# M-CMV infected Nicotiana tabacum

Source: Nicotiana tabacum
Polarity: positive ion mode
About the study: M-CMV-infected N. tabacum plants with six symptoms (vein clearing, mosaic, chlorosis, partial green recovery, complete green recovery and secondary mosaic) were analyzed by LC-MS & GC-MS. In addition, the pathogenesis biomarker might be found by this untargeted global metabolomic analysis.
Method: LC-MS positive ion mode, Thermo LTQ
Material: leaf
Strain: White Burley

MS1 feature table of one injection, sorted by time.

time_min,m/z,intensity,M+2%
3.41,837.7,1.2e5,-
3.43,718.3,9.8e4,-
3.43,718.1,9.0e4,-
3.45,151.1,1.3e6,2
3.45,96.2,1.1e6,-
3.45,150.2,1.3e5,-
3.46,192.1,8.6e4,-
3.47,197.1,9.5e4,-
3.51,304.1,1.2e5,-
3.53,305.3,1.1e5,-
3.56,389.4,7.7e5,-
3.56,390.4,4.2e5,7
3.56,388.6,1.2e5,-
3.56,280.1,8.2e4,-
3.59,218.2,8.0e5,5
3.59,199.0,7.0e6,2
3.59,378.9,4.2e5,-
3.59,361.9,9.3e4,29
3.60,198.0,2.6e7,-
3.60,181.1,5.3e6,-
3.60,182.2,1.4e6,3
3.60,204.1,8.4e5,-
3.60,383.0,6.2e5,-
3.60,384.0,3.3e5,6
3.60,136.1,1.9e5,-
3.60,382.2,1.6e5,-
3.60,360.9,1.2e5,-
3.61,203.1,3.2e6,-
3.61,180.2,8.8e5,-
3.61,135.1,5.8e5,-
3.61,378.0,4.5e5,-
3.61,377.1,3.8e5,-
3.61,202.1,2.7e5,-
3.61,151.1,2.6e5,-
3.61,594.0,1.2e5,29
3.61,179.2,1.1e5,-
3.61,360.4,7.9e4,-
3.61,196.4,3.7e5,-
3.61,376.2,7.9e4,-
3.64,97.8,1.3e5,-
3.65,262.3,3.3e5,4
3.66,322.1,1.1e5,-
3.67,96.1,1.6e6,-
3.67,839.4,9.4e4,20
3.69,434.3,1.1e5,-
3.75,371.0,8.5e5,4
3.75,393.3,3.4e5,6
3.75,387.8,2.4e5,-
3.75,763.1,1.2e5,9
3.76,280.1,1.2e5,-
3.78,522.5,3.6e5,-
3.78,523.5,2.7e5,17
3.78,839.2,9.6e4,-
3.82,316.0,1.6e5,9
3.83,151.1,2.0e5,-
3.83,182.0,1.5e5,-
3.83,534.1,9.0e4,-
3.83,150.0,6.6e5,-
3.83,167.0,1.3e5,-
3.84,180.1,3.3e5,-
3.86,378.1,9.7e4,14
3.86,254.1,1.9e5,-
3.88,388.0,1.8e5,-
3.88,393.4,9.0e4,-
3.88,95.6,4.0e5,-
3.90,473.9,1.1e6,-
3.90,457.2,7.1e5,5
3.90,479.4,5.2e5,5
3.91,473.2,2.1e5,-
3.91,373.1,2.5e5,-
3.91,395.3,1.6e5,-
3.92,194.1,2.5e5,-
3.93,228.0,3.4e5,-
3.93,233.1,1.2e5,-
3.93,171.2,1.0e5,-
3.96,206.1,3.2e5,-
3.96,211.2,9.2e4,-
3.98,96.1,1.1e6,-
3.98,196.0,1.9e5,-
3.99,325.4,9.0e4,-
3.99,624.9,8.5e4,-
4.00,319.1,3.9e5,-
4.00,301.3,2.3e5,-
4.00,324.3,2.0e5,-
4.00,320.1,1.9e5,13
4.00,302.2,1.4e5,-
4.00,473.8,1.3e5,-
4.00,318.2,9.2e4,-
4.00,626.3,8.8e4,22
4.00,195.1,1.8e5,-
4.01,221.9,6.2e5,-
4.01,190.1,5.6e5,-
4.01,172.2,2.3e5,-
4.02,227.1,3.1e5,-
4.02,204.1,1.7e5,-
4.02,173.0,1.6e5,-
4.05,459.1,1.7e5,8
4.05,475.2,1.0e5,-
4.05,475.8,1.6e5,-
4.05,481.4,1.5e5,9
4.06,823.3,2.1e5,17
4.11,181.1,2.8e5,-
4.11,821.2,2.7e5,-
4.11,838.9,1.2e5,-
4.11,843.4,1.1e5,-
4.17,209.1,1.9e5,-
4.18,294.0,1.2e5,-
4.19,348.1,4.0e5,5
4.19,353.3,1.3e5,7
4.19,483.2,8.6e4,14
4.20,278.2,8.1e6,3
4.21,96.0,1.1e6,-
4.22,342.2,1.6e5,-
4.22,213.1,3.9e5,-
4.22,195.2,1.9e5,-
4.23,212.0,1.5e6,-
4.25,96.7,3.4e6,-
4.28,450.3,1.1e6,4
4.28,455.4,6.9e5,5
4.32,318.0,2.5e5,5
4.32,323.3,9.2e4,-
4.33,96.1,1.2e6,-
4.33,246.3,5.0e5,3
4.34,359.4,1.3e5,-
4.35,290.4,1.8e5,8
4.37,372.1,3.5e5,-
4.45,95.6,4.3e5,-
4.45,807.4,1.4e5,10
4.46,374.2,9.2e4,16
4.51,363.4,8.0e4,-
4.51,305.3,7.7e4,-
4.52,347.2,1.0e5,-
4.54,403.3,1.2e5,14
4.55,374.1,2.9e5,-
4.55,379.3,1.0e5,-
4.57,470.2,2.6e6,6
4.57,475.4,7.0e5,16
4.57,926.7,1.1e5,-
4.57,453.4,9.8e4,-
4.58,394.3,5.2e5,5
4.58,399.4,2.2e5,-
4.59,93.0,1.2e5,-
4.61,805.4,1.4e5,25
4.62,226.0,1.1e7,4
4.62,209.2,1.1e6,-
4.62,433.7,8.8e5,-
4.62,231.2,4.1e5,-
4.62,210.2,3.5e5,-
4.62,208.3,3.1e5,-
4.62,232.2,1.2e5,-
4.62,439.1,8.1e4,-
4.63,224.4,8.9e4,-
4.64,490.2,1.1e6,5
4.64,495.3,2.1e5,8
4.64,390.1,1.1e5,-
4.66,502.1,1.9e5,-
4.66,507.5,9.0e4,-
4.66,256.0,8.1e4,-
4.67,331.0,5.2e5,-
4.67,332.1,2.4e5,8
4.67,315.2,9.2e4,-
4.68,314.3,1.8e5,-
4.68,336.3,1.4e5,-
4.68,330.2,1.3e5,-
4.68,268.3,1.1e5,-
4.69,466.2,8.3e4,-
4.71,95.7,4.9e5,-
4.71,479.4,1.3e5,-
4.73,223.1,7.8e4,-
4.75,502.1,2.3e5,-
4.75,507.5,1.9e5,10
4.77,805.4,4.9e5,12
4.77,216.0,4.6e5,5
4.77,199.1,1.9e5,-
4.77,827.6,1.4e5,17
4.77,221.1,9.6e4,-
4.80,416.1,2.7e5,6
4.80,421.4,1.4e5,-
4.80,422.3,1.0e5,-
4.81,274.4,1.7e6,2
4.82,318.4,4.8e5,4
4.82,346.2,3.4e6,2
4.82,351.3,7.8e5,3
4.82,679.0,6.7e5,5
4.82,213.1,1.2e5,-
4.82,362.5,1.2e5,-
4.82,311.1,1.1e5,-
4.83,158.2,2.0e5,-
4.83,674.0,1.0e5,-
4.84,310.2,1.6e5,-
4.84,244.3,2.4e5,-
4.84,240.3,9.2e4,-
4.84,245.2,8.3e4,8
4.85,266.3,8.3e4,-
4.86,230.3,2.8e5,-
4.87,96.0,7.9e5,-
4.88,288.3,2.1e5,-
4.88,186.2,8.0e5,-
4.88,228.2,2.6e5,-
4.88,282.3,1.3e5,-
